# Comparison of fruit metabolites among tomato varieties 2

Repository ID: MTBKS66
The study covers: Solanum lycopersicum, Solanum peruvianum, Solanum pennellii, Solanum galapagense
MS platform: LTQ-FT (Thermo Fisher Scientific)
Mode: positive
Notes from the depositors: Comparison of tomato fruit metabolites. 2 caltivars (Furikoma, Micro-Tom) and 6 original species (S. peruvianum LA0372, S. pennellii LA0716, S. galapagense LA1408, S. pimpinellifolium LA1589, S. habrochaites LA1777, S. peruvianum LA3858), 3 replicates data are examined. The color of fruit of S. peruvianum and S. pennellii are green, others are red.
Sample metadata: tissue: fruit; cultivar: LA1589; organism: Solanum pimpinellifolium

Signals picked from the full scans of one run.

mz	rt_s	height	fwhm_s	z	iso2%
610.211	983	1.3e4	47	-	-
711.260	984	6.3e4	6	-	-
1147.094	984	3.1e4	8	-	-
247.121	984	2.8e4	7	-	-
814.278	986	5.9e4	8	-	-
381.036	986	2.0e4	41	-	-
1495.778	986	2.0e4	24	-	-
378.040	987	2.0e4	15	-	-
427.197	989	5.3e4	7	-	-
327.108	991	4.6e4	5	-	-
142.098	994	4.8e4	32	-	-
627.156	996	8.2e4	6	-	-
532.149	998	5.5e4	6	-	-
540.947	998	2.7e4	12	-	-
1102.702	998	2.7e4	67	-	-
195.088	998	1.5e4	10	-	-
377.041	999	4.9e4	10	-	-
313.132	999	4.7e4	7	-	-
433.170	999	4.2e4	6	-	-
549.208	999	3.3e4	8	-	-
549.200	999	7.5e3	7	-	-
207.149	1001	6.0e4	7	-	-
666.240	1001	4.5e4	11	1	-
953.393	1001	4.0e4	10	1	-
329.123	1001	3.0e4	7	-	-
249.206	1001	2.6e4	19	-	-
982.473	1001	1.9e4	8	-	-
469.354	1001	1.9e4	71	-	-
953.352	1003	9.0e4	7	1	-
224.092	1003	4.6e4	8	-	-
362.142	1003	2.9e4	12	-	-
390.176	1003	1.9e4	9	-	-
626.267	1004	7.5e4	7	-	-
609.229	1004	5.6e4	7	1	-
142.098	1004	4.9e4	20	-	-
673.235	1004	3.1e4	7	-	-
295.165	1006	9.1e4	7	-	-
346.150	1006	3.4e4	7	-	-
235.179	1006	3.1e4	37	-	-
294.264	1008	2.4e4	28	-	-
1118.724	1008	1.4e4	37	-	-
382.030	1008	1.3e4	55	-	-
391.284	1008	9.5e3	22	-	-
540.613	1010	3.3e4	32	-	-
309.998	1010	1.1e4	35	-	-
177.669	1011	4.0e4	6	-	-
204.087	1011	2.4e4	10	-	-
376.042	1011	2.4e4	106	-	-
377.108	1011	2.0e4	8	-	-
810.899	1011	1.9e4	32	-	-
177.166	1011	1.5e4	12	-	-
810.381	1011	1.2e4	17	-	-
613.171	1013	4.4e4	10	-	-
605.315	1013	3.2e4	5	-	-
546.248	1013	2.1e4	10	-	-
818.414	1013	1.4e4	21	-	-
612.209	1013	1.3e4	63	-	-
467.118	1014	3.9e4	7	-	-
561.167	1016	5.8e4	8	-	-
1222.353	1016	4.2e4	7	-	-
249.206	1018	3.3e4	29	-	-
331.096	1018	2.0e4	12	-	-
1495.773	1018	1.5e4	28	-	-
345.118	1019	6.1e4	5	-	-
545.245	1019	4.0e4	9	-	-
900.261	1019	3.3e4	9	-	-
236.059	1019	2.2e4	9	-	-
689.230	1021	7.0e4	7	-	-
325.112	1021	2.5e4	16	-	-
1101.662	1021	6.6e3	17	-	-
528.172	1023	2.2e4	6	-	-
252.217	1023	1.1e4	34	-	-
171.077	1023	1.1e4	33	-	-
325.113	1025	8.3e4	5	-	-
433.171	1025	8.0e4	9	-	-
450.198	1025	6.8e4	7	-	-
236.184	1025	4.9e4	16	-	-
387.089	1025	2.9e4	9	-	-
609.301	1025	8.5e3	25	-	-
220.100	1027	1.1e4	29	-	-
142.098	1028	5.1e4	19	-	-
808.319	1030	2.6e4	9	-	-
370.171	1032	2.2e4	9	-	-
295.139	1033	2.2e4	7	-	-
430.229	1035	6.1e4	7	-	-
142.098	1035	5.1e4	8	-	-
195.088	1035	1.7e4	42	-	-
430.223	1035	1.0e4	7	-	-
408.181	1037	8.1e4	8	-	-
191.070	1037	5.8e4	6	-	-
377.042	1037	4.7e4	31	-	-
755.300	1037	3.9e4	9	-	-
223.376	1037	1.2e4	10	-	-
224.186	1037	1.1e4	35	-	-
207.159	1037	9.4e3	16	-	-
549.246	1039	6.9e4	8	1	-
759.239	1039	3.0e4	9	-	-
294.264	1041	2.4e4	39	-	-
411.108	1041	1.7e4	23	-	-
543.156	1043	5.4e4	10	-	-
